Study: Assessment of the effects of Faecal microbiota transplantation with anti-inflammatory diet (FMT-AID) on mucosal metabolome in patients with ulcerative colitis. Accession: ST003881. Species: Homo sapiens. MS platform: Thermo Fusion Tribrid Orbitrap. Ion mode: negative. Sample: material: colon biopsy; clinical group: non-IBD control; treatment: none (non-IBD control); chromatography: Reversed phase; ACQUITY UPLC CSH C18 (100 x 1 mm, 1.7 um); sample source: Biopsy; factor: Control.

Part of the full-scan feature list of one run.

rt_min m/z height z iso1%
10.45 448.2478 2.3e4 - -
10.45 130.9411 1.9e4 - -
10.45 359.1483 1.7e4 - -
10.48 387.2159 2.3e5 1 20
10.48 655.3614 2.2e5 1 35
10.48 566.2511 1.1e5 - -
10.48 589.3042 6.9e4 - -
10.48 355.2050 4.2e4 - -
10.48 301.2176 3.5e4 - -
10.48 455.2036 3.1e4 - -
10.48 668.4766 2.7e4 - -
10.48 114.0560 2.3e4 - -
10.48 451.2836 2.1e4 - -
10.48 313.1760 1.8e4 - -
10.51 580.2876 1.1e5 - -
10.51 333.2053 6.1e4 - -
10.51 394.2369 4.0e4 - -
10.51 378.2773 4.0e4 - -
10.51 447.1355 3.2e4 - -
10.51 411.2158 3.2e4 - -
10.51 452.2791 2.9e4 - -
10.51 504.2683 2.5e4 - -
10.53 243.1967 1.5e5 - -
10.53 283.2282 1.0e5 - -
10.53 115.9226 5.9e4 - -
10.53 185.9112 3.3e4 - -
10.53 481.3542 3.2e4 - -
10.53 826.5623 2.5e4 - -
10.56 586.3160 1.8e5 1 31
10.56 315.1969 1.3e5 - -
10.56 323.1719 1.3e5 - -
10.56 298.1567 1.0e5 - -
10.56 275.1691 8.0e4 - -
10.56 747.5674 7.8e4 1 45
10.56 459.2736 7.3e4 - -
10.56 509.2892 7.1e4 1 27
10.56 630.3036 5.9e4 - -
10.56 667.4736 5.3e4 - -
10.56 483.3195 5.2e4 1 24
10.56 293.1800 5.0e4 - -
10.56 456.2515 4.1e4 - -
10.56 552.2873 3.6e4 - -
10.56 525.3037 2.6e4 - -
10.59 377.2735 2.3e5 - -
10.59 365.2314 1.5e5 1 18
10.59 285.2438 1.5e5 1 17
10.59 355.3223 8.7e4 1 21
10.59 542.2513 3.6e4 - -
10.59 284.8779 3.5e4 - -
10.59 433.2189 2.8e4 - -
10.59 200.8588 2.7e4 - -
10.59 397.1693 2.5e4 - -
10.59 511.2742 2.0e4 - -
10.59 551.3060 2.0e4 - -
10.59 349.2387 1.9e4 - -
10.59 407.1880 1.8e4 - -
10.62 383.3173 1.4e5 1 22
10.62 305.1762 1.2e5 1 18
10.62 556.3265 6.4e4 - -
10.62 449.2682 6.2e4 - -
10.62 146.9232 5.4e4 - -
10.62 378.2420 4.8e4 - -
10.62 365.1409 2.7e4 - -
10.62 423.2527 2.7e4 - -
10.62 267.1717 2.3e4 - -
10.62 143.0713 2.1e4 - -
10.65 145.9235 4.8e4 - -
10.65 325.2387 3.0e4 - -
10.68 518.2509 2.8e5 - -
10.68 418.3101 2.4e5 1 23
10.68 447.0928 2.3e5 - -
10.68 528.2871 2.2e5 1 26
10.68 475.3074 1.1e5 1 28
10.68 683.3383 8.8e4 1 46
10.68 624.2623 7.2e4 - -
10.68 550.1887 6.6e4 - -
10.68 478.2946 6.1e4 - -
10.68 429.3017 4.6e4 - -
10.68 586.2385 4.3e4 - -
10.68 503.2653 4.2e4 - -
10.68 514.2851 4.2e4 - -
10.68 335.2960 2.1e4 - -
10.68 337.2390 1.7e4 - -
10.71 464.3155 9.3e4 1 25
10.71 333.1842 7.4e4 - -
10.71 445.3291 7.3e4 1 20
10.71 428.3388 6.5e4 - -
10.71 656.3195 6.3e4 - -
10.71 578.3027 4.7e4 - -
10.71 560.3347 4.4e4 - -
10.71 131.9471 3.8e4 - -
10.71 717.4206 2.5e4 - -
10.71 264.8371 2.4e4 - -
10.71 387.2547 1.8e4 - -
10.71 621.3130 1.8e4 - -
10.74 239.0598 2.3e5 - -
10.74 592.2669 8.0e4 1 32
10.74 100.9349 5.7e4 - -
10.74 132.9482 2.7e4 - -
10.74 277.1448 2.4e4 - -
10.74 279.2332 2.1e4 - -
10.74 461.3283 2.1e4 - -
10.74 500.3141 1.8e4 - -
10.77 600.2046 1.8e5 1 31
10.77 593.4067 3.7e4 - -
10.77 558.2379 3.6e4 - -
10.77 534.2381 3.1e4 - -
10.77 353.1645 1.8e4 - -
10.79 255.2332 2.6e5 1 15
10.79 420.2526 2.2e5 - -
10.79 408.2527 2.1e5 - -
10.79 375.2394 8.9e4 1 22
10.79 436.3438 8.9e4 - -
10.79 594.3035 8.0e4 - -
10.79 403.1643 6.6e4 - -
10.79 384.1616 4.7e4 - -
10.79 243.1967 4.7e4 - -
10.79 363.2547 3.8e4 - -
10.79 442.1672 2.9e4 - -
10.79 400.1566 2.8e4 - -
10.79 405.1599 2.2e4 - -
10.79 311.2594 2.1e4 - -
10.79 301.2389 1.7e4 - -
10.82 299.2234 3.0e5 1 18
10.82 323.2596 2.8e5 1 20
10.82 612.3317 2.2e5 1 28
10.82 298.2472 1.6e5 1 12
10.82 747.4009 1.5e5 1 44
10.82 510.3210 1.4e5 - -
10.82 774.4200 7.8e4 - -
10.82 323.2208 4.9e4 - -
10.82 365.2313 4.1e4 - -
10.82 562.3890 2.8e4 - -
10.82 415.1452 2.3e4 - -
10.82 564.3545 2.0e4 - -
10.85 458.2686 1.8e5 - -
10.85 650.2779 1.3e5 1 37
10.85 347.2597 1.2e5 - -
10.85 333.2207 1.1e5 1 22
10.85 519.2528 1.1e5 - -
10.85 504.3105 1.1e5 - -
10.85 581.3220 9.4e4 - -
10.85 422.2685 9.3e4 - -
10.85 333.2804 8.7e4 1 22
10.85 700.3072 7.7e4 - -
10.85 636.2632 6.2e4 - -
10.85 489.2615 5.3e4 - -
10.85 622.2906 4.1e4 - -
10.85 709.4086 3.8e4 - -
10.85 351.1869 3.8e4 - -
10.85 353.1842 2.2e4 - -
10.88 367.2471 1.9e5 1 19
10.88 576.2043 1.2e5 1 30
10.88 612.2534 4.4e4 - -
10.91 594.2824 1.1e5 1 27
10.91 335.2364 4.9e4 - -
10.91 399.1851 4.1e4 - -
10.91 511.2924 3.2e4 - -
10.91 435.2351 2.6e4 - -
10.94 115.9182 5.5e4 - -
10.94 470.1985 4.2e4 1 29
10.94 620.3192 3.9e4 - -
10.94 225.1860 2.3e4 - -
10.97 99.9257 2.9e5 - -
10.97 265.1483 2.4e5 1 11
10.97 117.9188 2.3e5 - -
10.97 128.9497 2.0e5 - -
10.97 365.2703 1.3e5 - -
10.97 431.1955 1.2e5 1 17
10.97 249.1862 1.1e5 - -
10.97 254.6231 1.1e5 2 26
10.97 133.9234 1.0e5 - -
10.97 102.9319 9.2e4 - -
10.97 402.1641 8.8e4 - -
10.97 419.2398 7.3e4 - -
10.97 428.1879 7.0e4 - -
10.97 215.9218 6.3e4 - -
10.97 369.1596 6.3e4 - -
10.97 117.9360 5.6e4 - -
10.97 110.9757 5.1e4 - -
10.97 265.1575 4.6e4 - -
10.97 115.9239 4.5e4 - -
10.97 115.9240 4.5e4 - -
10.97 381.1958 4.3e4 - -
10.97 404.1611 3.2e4 - -
10.97 650.4594 3.2e4 1 50
10.97 487.2274 2.6e4 - -
10.97 669.4617 2.6e4 - -
10.97 134.9216 2.6e4 - -
10.97 666.4541 2.6e4 - -
10.97 413.2230 2.6e4 - -
10.97 418.1589 1.7e4 - -
10.97 567.5363 1.7e4 - -
11.00 614.3473 1.6e5 1 41
11.00 98.9391 1.6e5 - -
11.00 351.2522 1.4e5 1 19
11.00 373.2601 8.1e4 - -
11.00 329.2702 8.1e4 1 18
11.00 363.2313 7.5e4 - -
11.00 688.4012 7.4e4 - -
11.00 117.9248 6.3e4 - -
11.00 198.9316 6.0e4 - -
11.00 454.2359 5.3e4 - -
11.00 368.2425 3.1e4 - -
11.00 463.3437 2.8e4 - -
11.00 524.3371 2.7e4 - -
11.00 131.9155 2.6e4 - -
11.00 776.5467 2.4e4 - -
11.00 465.2325 2.3e4 - -
11.00 487.2924 2.2e4 - -
11.00 481.3541 2.0e4 - -
11.00 465.3590 1.8e4 - -
11.00 499.1828 1.8e4 - -
11.00 397.2452 1.7e4 - -
11.03 391.2892 1.2e5 1 22
11.03 676.3071 8.5e4 - -
11.03 598.2907 4.9e4 - -
11.03 412.1930 4.3e4 - -
11.03 389.2704 3.2e4 - -
11.03 339.2544 2.7e4 - -
11.03 325.2752 2.5e4 - -
11.03 602.4549 2.0e4 - -
11.03 398.2136 1.8e4 - -
11.06 518.3627 3.0e5 1 30
11.06 626.2780 2.9e5 1 36
11.06 540.3567 2.2e5 - -
11.06 557.3220 2.0e5 1 21
11.06 612.2623 1.3e5 1 30
11.06 540.3517 1.2e5 - -
11.06 325.2388 7.3e4 - -
11.06 540.3702 5.6e4 - -
11.06 584.3584 3.9e4 - -
11.06 398.3282 3.6e4 - -
11.06 491.3603 3.5e4 - -
11.06 277.1231 2.5e4 - -
11.06 412.3443 2.5e4 - -
11.06 592.3042 1.7e4 - -
11.08 590.3476 1.6e5 1 33
11.08 313.9963 6.7e4 - -
11.08 135.0827 4.3e4 - -
11.08 135.0843 2.7e4 - -
11.11 123.3435 6.8e4 - -
11.11 113.0696 4.5e4 - -
11.11 113.0709 2.3e4 - -
11.14 552.2044 2.6e5 1 25
11.14 452.2984 1.2e5 1 17
11.14 452.2947 8.7e4 1 24
11.14 368.2812 7.3e4 - -
11.14 275.2022 6.3e4 - -
11.14 452.2558 5.5e4 - -
11.14 513.3243 2.1e4 - -
11.14 515.2743 2.1e4 - -
11.14 313.2754 1.7e4 - -
11.17 494.3625 1.7e5 1 26
11.17 588.2541 7.2e4 - -
11.17 129.9757 4.0e4 - -
11.17 510.2377 4.0e4 - -
11.17 512.3370 3.8e4 - -
11.17 173.4679 3.5e4 - -
11.17 537.2569 2.6e4 - -
11.20 717.4111 1.4e5 - -
11.20 758.4250 1.2e5 1 42
11.20 248.9607 6.3e4 - -
11.20 492.3466 5.2e4 - -
11.20 102.9567 4.2e4 - -
11.20 496.3048 3.9e4 - -
11.20 251.2019 3.5e4 - -
11.20 316.9482 3.2e4 - -
11.20 299.2020 2.9e4 - -
11.23 423.2762 2.3e5 1 24
11.23 506.3259 2.0e5 1 24
11.23 652.2938 2.0e5 1 38
11.23 583.3373 1.6e5 1 23
11.23 558.3156 1.4e5 1 27
11.23 638.2780 9.1e4 1 38
11.23 389.2471 6.5e4 - -
11.23 249.1499 5.9e4 1 15
11.23 702.3227 5.7e4 1 40
11.23 598.3373 3.5e4 - -
11.23 624.3061 2.7e4 - -
11.23 391.2445 1.9e4 - -
11.26 448.2843 1.7e5 1 25
11.26 239.0598 1.3e5 - -
11.26 485.0689 9.2e4 - -
11.26 77.2697 5.5e4 - -
11.26 129.8841 4.8e4 - -
11.26 313.0790 3.9e4 - -
11.26 141.5865 3.2e4 - -
11.26 223.0285 1.8e4 - -
11.29 479.2762 8.0e4 - -
11.29 119.5735 5.1e4 - -
11.29 281.2488 5.1e4 - -
11.29 119.5749 2.5e4 - -
11.29 119.8238 1.7e4 - -
11.31 361.2158 2.3e5 1 18
11.31 478.2693 1.1e5 - -
11.31 563.2731 3.4e4 - -
11.31 478.2582 2.7e4 - -
11.31 541.2905 2.7e4 - -
11.31 576.2257 2.1e4 - -
11.34 614.2699 1.3e5 1 26
11.34 616.3633 1.3e5 - -
11.34 504.3105 1.0e5 - -
11.34 536.2538 9.1e4 - -
11.34 462.3000 4.2e4 - -
11.34 129.9364 3.8e4 - -
11.34 413.2476 3.6e4 - -
11.34 608.2537 3.0e4 - -
11.34 333.2208 3.0e4 - -
11.34 489.2863 2.8e4 1 41
11.34 538.2508 2.8e4 - -
11.34 632.2290 2.7e4 - -
11.34 626.2253 2.1e4 - -
11.34 101.9414 1.9e4 - -
11.37 592.3243 1.1e5 - -
11.37 514.3076 7.0e4 - -
11.37 434.3058 4.4e4 - -
11.40 344.2812 9.5e4 - -
11.43 136.8916 2.4e5 - -
11.43 486.2999 1.8e5 1 25
11.43 135.8947 8.0e4 - -
11.43 409.2059 7.1e4 - -
11.43 590.2178 4.0e4 - -
11.43 566.2420 3.9e4 - -
11.43 132.9002 3.8e4 - -
11.43 534.2145 3.7e4 - -
11.43 544.3181 2.8e4 - -
11.43 622.3351 2.8e4 - -
11.43 493.7428 2.4e4 - -
11.43 584.2147 2.2e4 - -
11.43 314.9888 2.1e4 - -
11.43 137.8918 1.8e4 - -
11.46 436.3017 2.4e5 1 21
11.46 390.3153 2.2e5 1 26
11.46 327.1275 1.6e5 - -
11.46 301.2079 1.5e5 - -
11.46 419.3025 1.4e5 - -
11.46 301.2273 1.2e5 - -
11.46 227.2018 1.1e5 - -
11.46 494.2429 1.0e5 - -
11.46 436.2622 1.0e5 - -
11.46 309.2803 1.0e5 1 21
11.46 325.2176 1.0e5 - -
11.46 417.3342 8.6e4 - -
11.46 109.0709 7.0e4 - -
11.46 521.2619 6.8e4 1 25
11.46 109.0721 4.2e4 - -
11.46 499.2797 4.1e4 - -
11.46 329.0241 4.0e4 - -
11.46 75.3042 3.8e4 - -
11.46 433.5932 2.8e4 - -
11.46 439.0014 2.6e4 - -
11.46 327.2909 2.1e4 - -
11.46 356.1304 1.9e4 - -
11.49 128.9497 1.9e5 - -
11.49 534.2822 1.3e5 - -
11.49 572.2594 1.3e5 1 25
11.49 468.3105 1.2e5 1 29
11.49 337.1945 9.6e4 - -
11.49 437.1927 8.1e4 - -
11.49 449.1491 8.0e4 - -
11.49 431.1768 5.1e4 - -
11.49 409.2729 4.8e4 - -
11.49 566.2202 4.8e4 - -
11.49 582.3343 3.4e4 - -
11.49 660.3509 3.4e4 - -
11.49 496.2398 3.1e4 - -
11.49 427.1797 2.9e4 - -
11.49 520.2463 2.7e4 - -
11.49 375.1333 2.5e4 - -
11.49 134.9217 2.4e4 - -
11.49 451.1441 2.4e4 - -
11.49 430.1467 2.4e4 - -
11.49 576.2016 2.0e4 - -
11.49 415.1986 1.8e4 - -
11.52 377.1432 2.5e5 - -
11.52 375.2760 8.4e4 - -
11.52 100.9349 5.6e4 - -
11.52 117.9360 5.3e4 - -
11.52 146.9232 5.2e4 - -
11.52 173.4684 3.5e4 - -
11.52 395.2422 3.5e4 - -
11.52 581.5275 3.0e4 - -
11.52 640.2475 2.1e4 - -
11.52 367.2444 2.0e4 - -
11.52 598.5176 1.8e4 - -
11.55 359.2963 1.3e5 1 23
11.55 594.3401 9.9e4 - -
11.55 345.2053 7.0e4 - -
11.55 425.1488 6.1e4 - -
11.55 516.3235 6.0e4 - -
11.55 572.2981 4.5e4 - -
11.55 406.1461 4.2e4 - -
11.55 508.3577 2.8e4 - -
11.58 506.2873 3.0e5 1 20
11.58 550.3525 2.9e5 1 25
11.58 538.2253 8.3e4 - -
11.58 667.4738 8.2e4 1 48
11.58 341.1797 3.4e4 - -
11.61 462.2781 8.5e4 1 44
